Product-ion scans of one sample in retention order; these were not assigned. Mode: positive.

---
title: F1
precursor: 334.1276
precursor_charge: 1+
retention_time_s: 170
x: [109.102,274.109,294.115,314.121,334.128]
RelativeIntensity: [3,3,100,72,35]

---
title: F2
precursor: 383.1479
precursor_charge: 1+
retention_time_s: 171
x: [81.071,99.063,210.091,309.241,323.129,343.136,360.029,363.142,383.148]
RelativeIntensity: [1,1,1,3,1,31,1,14,100]

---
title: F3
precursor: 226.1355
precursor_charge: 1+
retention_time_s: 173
x: [151.089,184.073,208.125,226.136]
RelativeIntensity: [1,1,1,100]

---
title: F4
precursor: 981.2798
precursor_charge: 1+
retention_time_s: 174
x: [73.048,91.058,149.045,167.056,184.074,221.085,225.043,239.095,240.096,285.010,299.062,300.064,355.070,356.071,359.029,360.030,415.039,429.088]
RelativeIntensity: [41,49,23,56,27,21,44,63,18,26,100,34,42,22,69,37,12,14]

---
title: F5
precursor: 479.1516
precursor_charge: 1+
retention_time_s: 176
x: [97.011,479.152]
RelativeIntensity: [100,8]

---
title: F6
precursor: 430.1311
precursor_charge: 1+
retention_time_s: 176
x: [97.011,430.132]
RelativeIntensity: [100,6]

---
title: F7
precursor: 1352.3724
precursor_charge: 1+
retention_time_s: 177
x: [104.107,149.045,167.056,221.085,225.043,239.096,240.096,285.010,299.062,300.064,301.059,344.978,355.071,356.071,357.070,359.029,360.031,361.027]
RelativeIntensity: [16,34,63,34,66,100,22,40,97,29,18,15,66,28,16,75,23,17]

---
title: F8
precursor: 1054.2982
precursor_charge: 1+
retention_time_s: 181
x: [73.048,91.058,149.045,167.056,221.085,225.043,239.095,281.051,285.010,299.062,341.018,344.978,355.071,359.029,400.985,415.038,418.994,429.090]
RelativeIntensity: [45,33,26,43,25,42,66,14,33,100,10,16,87,63,7,18,9,16]

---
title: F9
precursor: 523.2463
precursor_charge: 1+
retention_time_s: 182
x: [86.097,184.074,185.077,523.247]
RelativeIntensity: [5,100,10,50]

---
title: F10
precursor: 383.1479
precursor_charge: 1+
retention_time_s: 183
x: [81.070,95.086,210.091,216.938,309.241,343.136,360.030,363.142,383.148]
RelativeIntensity: [1,1,1,2,1,30,1,15,100]

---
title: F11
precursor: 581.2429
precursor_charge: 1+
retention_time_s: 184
x: [57.071,83.050,91.055,141.070,147.117,159.081,184.074,189.164,227.047,239.047,283.110,295.109,337.024,393.087,413.055,469.119,525.181,581.244]
RelativeIntensity: [19,14,2,3,17,3,9,2,3,13,2,4,76,43,5,35,100,92]

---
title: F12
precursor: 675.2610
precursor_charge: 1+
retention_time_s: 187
x: [60.913,133.087,161.969,184.073,185.079,301.682]
RelativeIntensity: [44,16,15,100,14,30]

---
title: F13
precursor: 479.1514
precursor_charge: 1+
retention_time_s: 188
x: [86.097,97.011,479.152]
RelativeIntensity: [2,100,7]

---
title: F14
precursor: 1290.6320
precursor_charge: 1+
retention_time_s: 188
x: [215.969,215.994,337.024,393.087,469.118,525.181,581.244,637.307]
RelativeIntensity: [5,7,5,10,4,28,100,92]

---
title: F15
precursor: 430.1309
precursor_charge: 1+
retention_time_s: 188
x: [97.011,430.131]
RelativeIntensity: [100,5]

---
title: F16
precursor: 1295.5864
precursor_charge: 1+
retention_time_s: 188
x: [659.288]
RelativeIntensity: [100]

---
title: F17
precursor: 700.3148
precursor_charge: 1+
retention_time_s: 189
x: [60.917,184.074,659.289]
RelativeIntensity: [2,9,100]

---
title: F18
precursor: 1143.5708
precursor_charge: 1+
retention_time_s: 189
x: [507.273]
RelativeIntensity: [100]

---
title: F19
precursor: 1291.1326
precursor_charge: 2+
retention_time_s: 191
x: [216.192,216.218,337.025,393.085,525.182,526.187,581.244,582.247,637.307,638.310]
RelativeIntensity: [3,4,3,5,20,3,83,15,100,25]

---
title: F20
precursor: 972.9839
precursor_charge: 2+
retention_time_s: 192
x: [337.023,393.087,469.117,525.181,526.186,581.244,582.247,637.307,638.310,639.312,713.001]
RelativeIntensity: [5,8,4,28,5,96,23,100,31,3,2]

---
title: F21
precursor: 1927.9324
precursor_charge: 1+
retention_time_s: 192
x: [337.024,393.087,469.117,525.181,526.185,581.244,582.247,637.306,638.310]
RelativeIntensity: [6,9,4,29,8,92,29,100,37]

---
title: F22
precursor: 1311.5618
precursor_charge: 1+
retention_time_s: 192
x: [104.108,358.358,543.641,577.285,581.242,659.287,675.263,706.964]
RelativeIntensity: [11,3,2,2,3,7,100,6]

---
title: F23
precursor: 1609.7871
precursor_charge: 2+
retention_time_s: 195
x: [337.025,393.087,525.181,526.184,581.244,582.247,583.250,637.306,638.310,639.312]
RelativeIntensity: [2,3,16,4,69,25,4,100,40,5]

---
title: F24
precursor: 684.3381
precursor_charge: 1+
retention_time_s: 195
x: [60.911,184.074,643.315,661.325]
RelativeIntensity: [3,2,86,100]

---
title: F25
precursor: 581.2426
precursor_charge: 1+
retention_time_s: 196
x: [57.071,83.050,91.055,141.070,147.117,159.081,163.016,189.165,219.018,227.047,239.047,295.109,337.024,393.087,413.056,469.119,525.181,581.244]
RelativeIntensity: [26,17,3,3,18,3,3,2,3,3,15,4,83,48,7,37,100,86]

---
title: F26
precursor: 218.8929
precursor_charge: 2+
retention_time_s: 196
x: [85.029,95.086,107.086,109.102,119.086,121.101,123.081,131.086,135.117,145.101,159.021,159.065,159.117,161.096,173.132,177.128,201.127,216.083]
RelativeIntensity: [100,24,36,23,23,44,25,30,35,22,26,25,89,44,40,54,47,26]

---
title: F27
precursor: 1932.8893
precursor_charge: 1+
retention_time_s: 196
x: [659.288,660.292]
RelativeIntensity: [100,39]

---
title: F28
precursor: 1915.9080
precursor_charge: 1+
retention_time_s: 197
x: [215.292,642.313,643.314,660.325,661.325,684.341,1279.615]
RelativeIntensity: [4,5,69,7,100,2,18]

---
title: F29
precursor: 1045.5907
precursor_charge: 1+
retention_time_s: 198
x: [104.108,184.074,335.256,408.293,409.293,643.313,661.327]
RelativeIntensity: [4,6,5,3,100,6,8]

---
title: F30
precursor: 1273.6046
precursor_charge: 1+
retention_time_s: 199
x: [147.117,239.047,337.024,393.087,469.120,525.181,581.244,637.307]
RelativeIntensity: [3,2,18,19,10,44,100,38]

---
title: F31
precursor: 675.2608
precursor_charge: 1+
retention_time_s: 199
x: [60.913,78.054,189.195,203.951,301.685,301.997,675.259]
RelativeIntensity: [51,16,19,21,43,19,100]

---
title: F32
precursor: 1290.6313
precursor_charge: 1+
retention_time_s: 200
x: [337.026,393.087,469.122,525.182,581.244,582.247,637.307,706.631]
RelativeIntensity: [5,10,6,35,100,3,81,2]

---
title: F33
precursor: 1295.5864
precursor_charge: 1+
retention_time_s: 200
x: [659.289]
RelativeIntensity: [100]

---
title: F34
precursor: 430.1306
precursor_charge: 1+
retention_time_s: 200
x: [97.011,215.972,430.132]
RelativeIntensity: [100,2,7]

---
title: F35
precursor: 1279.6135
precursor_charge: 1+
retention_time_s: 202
x: [642.312,643.315,660.324,661.325,1279.614]
RelativeIntensity: [2,75,3,100,3]

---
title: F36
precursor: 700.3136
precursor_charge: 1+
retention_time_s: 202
x: [184.074,216.152,659.288]
RelativeIntensity: [3,9,100]

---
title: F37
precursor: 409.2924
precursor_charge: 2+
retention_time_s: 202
x: [81.053,99.063,216.128,216.154,335.256,391.283,409.293]
RelativeIntensity: [2,3,1,1,13,1,100]

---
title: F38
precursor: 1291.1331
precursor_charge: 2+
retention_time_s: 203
x: [337.024,393.087,525.181,581.244,582.247,637.306,638.310]
RelativeIntensity: [2,3,13,71,14,100,25]

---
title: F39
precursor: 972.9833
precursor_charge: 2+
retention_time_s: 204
x: [301.630,337.024,393.087,469.118,525.181,526.184,581.244,582.247,637.306,638.310,639.313]
RelativeIntensity: [3,4,8,3,24,7,96,24,100,33,3]

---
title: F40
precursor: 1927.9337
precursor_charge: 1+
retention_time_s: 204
x: [337.024,393.087,469.117,525.181,526.184,581.244,582.247,637.306,638.310]
RelativeIntensity: [5,8,3,28,7,96,28,100,38]

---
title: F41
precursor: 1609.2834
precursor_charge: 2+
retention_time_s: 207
x: [393.087,525.182,526.183,581.244,582.247,637.307,638.310,639.311]
RelativeIntensity: [3,14,3,64,14,100,25,2]

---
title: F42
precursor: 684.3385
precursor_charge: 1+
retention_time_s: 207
x: [60.922,375.192,643.315,661.325]
RelativeIntensity: [2,4,99,100]

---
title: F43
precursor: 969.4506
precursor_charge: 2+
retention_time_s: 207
x: [642.315,643.314,644.318,651.301,659.288,660.294,661.325,662.328,1279.614,1280.614]
RelativeIntensity: [4,43,8,3,100,23,62,12,10,5]

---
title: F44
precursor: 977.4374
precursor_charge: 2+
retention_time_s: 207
x: [659.288,660.292,661.321]
RelativeIntensity: [100,19,3]

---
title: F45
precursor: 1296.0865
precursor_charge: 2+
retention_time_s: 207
x: [659.288,660.292]
RelativeIntensity: [100,22]

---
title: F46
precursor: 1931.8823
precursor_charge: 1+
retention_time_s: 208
x: [659.288,660.292]
RelativeIntensity: [100,2]

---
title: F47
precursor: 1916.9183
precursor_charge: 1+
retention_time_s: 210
x: [215.295,642.313,643.315,644.318,660.325,661.325,662.329,684.340,1279.618,1280.619]
RelativeIntensity: [3,3,72,26,4,100,38,2,9,13]

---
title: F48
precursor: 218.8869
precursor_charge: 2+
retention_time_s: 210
x: [85.029,95.086,107.086,121.101,123.080,131.086,133.101,135.117,149.132,159.021,159.117,161.096,163.112,173.132,177.128,201.127,202.123,216.084]
RelativeIntensity: [62,31,53,36,29,30,38,50,43,29,100,42,29,42,61,52,31,40]

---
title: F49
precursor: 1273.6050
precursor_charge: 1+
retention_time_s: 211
x: [147.117,239.048,337.024,393.087,469.118,525.181,581.244,637.307]
RelativeIntensity: [3,2,16,18,10,43,100,39]

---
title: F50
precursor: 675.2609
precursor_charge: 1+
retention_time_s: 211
x: [142.153,184.072,499.150,675.260]
RelativeIntensity: [25,43,26,100]

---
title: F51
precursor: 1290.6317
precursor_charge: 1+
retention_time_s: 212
x: [337.025,393.088,469.118,525.181,581.243,637.307]
RelativeIntensity: [6,10,4,30,100,88]

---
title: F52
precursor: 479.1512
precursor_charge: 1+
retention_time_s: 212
x: [97.011,479.151]
RelativeIntensity: [100,8]

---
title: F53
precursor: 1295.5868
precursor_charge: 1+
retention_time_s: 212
x: [215.986,659.288]
RelativeIntensity: [3,100]

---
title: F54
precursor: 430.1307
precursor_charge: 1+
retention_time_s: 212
x: [97.011,430.132]
RelativeIntensity: [100,6]

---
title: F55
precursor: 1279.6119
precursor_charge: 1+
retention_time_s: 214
x: [104.108,149.045,167.056,225.043,239.095,299.063,355.069,359.028,642.314,643.314,660.323,661.325,684.340,1279.616]
RelativeIntensity: [3,2,3,4,4,4,3,3,2,72,3,100,2,4]

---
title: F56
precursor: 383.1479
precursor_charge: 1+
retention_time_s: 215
x: [60.914,60.917,81.070,95.086,109.102,210.091,291.235,343.136,360.030,363.142,383.148]
RelativeIntensity: [1,1,1,1,1,1,1,30,1,16,100]

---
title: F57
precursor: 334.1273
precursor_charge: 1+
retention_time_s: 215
x: [274.109,294.115,314.121,334.128]
RelativeIntensity: [4,100,74,36]

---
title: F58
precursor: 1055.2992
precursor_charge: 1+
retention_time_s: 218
x: [73.048,91.058,149.045,167.056,221.085,225.043,239.095,240.096,281.054,285.010,299.062,300.062,344.978,355.071,356.071,359.029,360.030,415.040]
RelativeIntensity: [66,36,35,52,27,43,70,21,15,37,100,31,14,78,37,62,29,16]

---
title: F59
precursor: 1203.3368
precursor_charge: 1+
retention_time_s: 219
x: [91.058,149.045,167.056,221.084,225.043,239.095,240.096,281.050,285.009,299.062,300.062,344.979,355.070,356.072,359.029,360.030,415.037,429.094]
RelativeIntensity: [34,29,60,29,59,85,19,15,36,100,30,13,53,26,81,28,18,15]

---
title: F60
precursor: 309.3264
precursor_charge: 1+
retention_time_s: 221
x: [95.086,286.010,309.327]
RelativeIntensity: [1,1,100]

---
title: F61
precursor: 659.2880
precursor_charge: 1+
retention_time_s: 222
x: [60.082,89.060,109.102,122.903,184.074,218.908,301.681,391.166,659.288]
RelativeIntensity: [1,1,1,1,1,1,1,1,100]

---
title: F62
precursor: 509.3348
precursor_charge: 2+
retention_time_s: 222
x: [57.071,104.107,120.966,145.998,164.009,176.993,184.074,195.003,218.824,223.052,241.062,279.116,346.334,386.327,397.061,448.283,453.123,466.293]
RelativeIntensity: [3,3,10,4,3,3,5,7,3,13,3,2,21,3,2,19,5,100]

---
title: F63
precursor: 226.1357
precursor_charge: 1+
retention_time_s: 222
x: [151.089,184.074,208.125,226.136]
RelativeIntensity: [1,1,1,100]

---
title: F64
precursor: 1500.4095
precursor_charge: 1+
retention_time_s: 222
x: [149.045,167.056,221.085,225.043,239.095,240.097,281.052,285.011,299.062,300.063,344.978,355.071,356.072,357.069,359.029,360.031,415.037,429.089]
RelativeIntensity: [32,58,30,67,97,19,12,31,100,22,12,60,17,13,58,20,14,13]

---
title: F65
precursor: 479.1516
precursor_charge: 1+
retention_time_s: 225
x: [97.011,215.540,479.152]
RelativeIntensity: [100,2,7]

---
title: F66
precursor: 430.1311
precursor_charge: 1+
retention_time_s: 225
x: [97.011,430.131]
RelativeIntensity: [100,6]

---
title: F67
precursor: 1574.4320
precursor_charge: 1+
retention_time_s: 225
x: [149.046,167.055,221.084,225.043,239.095,240.095,281.052,285.010,299.062,300.063,301.060,344.975,355.071,356.071,359.029,360.031,429.088,711.057]
RelativeIntensity: [28,56,29,71,100,21,15,28,88,18,15,12,51,15,48,18,13,17]

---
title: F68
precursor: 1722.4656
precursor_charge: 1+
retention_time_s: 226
x: [149.045,167.056,221.085,225.043,239.095,240.096,281.052,285.010,299.062,300.062,301.059,301.629,355.069,356.070,359.029,360.030,415.037,712.345]
RelativeIntensity: [30,49,33,75,91,16,13,26,100,23,14,14,46,15,58,13,14,14]

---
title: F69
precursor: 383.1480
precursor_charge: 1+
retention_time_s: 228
x: [81.071,210.090,216.923,216.950,343.136,360.027,363.142,383.148]
RelativeIntensity: [1,1,1,1,28,1,14,100]

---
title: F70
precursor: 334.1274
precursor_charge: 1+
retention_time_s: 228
x: [274.109,294.115,314.121,334.128]
RelativeIntensity: [4,100,73,36]

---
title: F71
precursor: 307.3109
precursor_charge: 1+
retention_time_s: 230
x: [285.010,307.311]
RelativeIntensity: [1,100]

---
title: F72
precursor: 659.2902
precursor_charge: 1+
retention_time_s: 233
x: [65.020,69.071,80.905,83.087,86.097,89.060,109.102,133.086,141.182,169.204,184.073,195.101,301.680,391.167,393.342,453.429,556.522,659.288]
RelativeIntensity: [1,1,1,1,1,2,1,1,1,1,2,1,2,1,1,1,1,100]

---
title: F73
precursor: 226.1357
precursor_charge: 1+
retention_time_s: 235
x: [151.089,208.125,226.136]
RelativeIntensity: [1,1,100]

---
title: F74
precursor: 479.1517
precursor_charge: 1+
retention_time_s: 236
x: [97.011,215.983,479.152]
RelativeIntensity: [100,2,9]

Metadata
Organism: Danio rerio
MS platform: Thermo Q Exactive HF-X Orbitrap
Time: 4 weeks
Genotype: wild type
Material: muscle
Method: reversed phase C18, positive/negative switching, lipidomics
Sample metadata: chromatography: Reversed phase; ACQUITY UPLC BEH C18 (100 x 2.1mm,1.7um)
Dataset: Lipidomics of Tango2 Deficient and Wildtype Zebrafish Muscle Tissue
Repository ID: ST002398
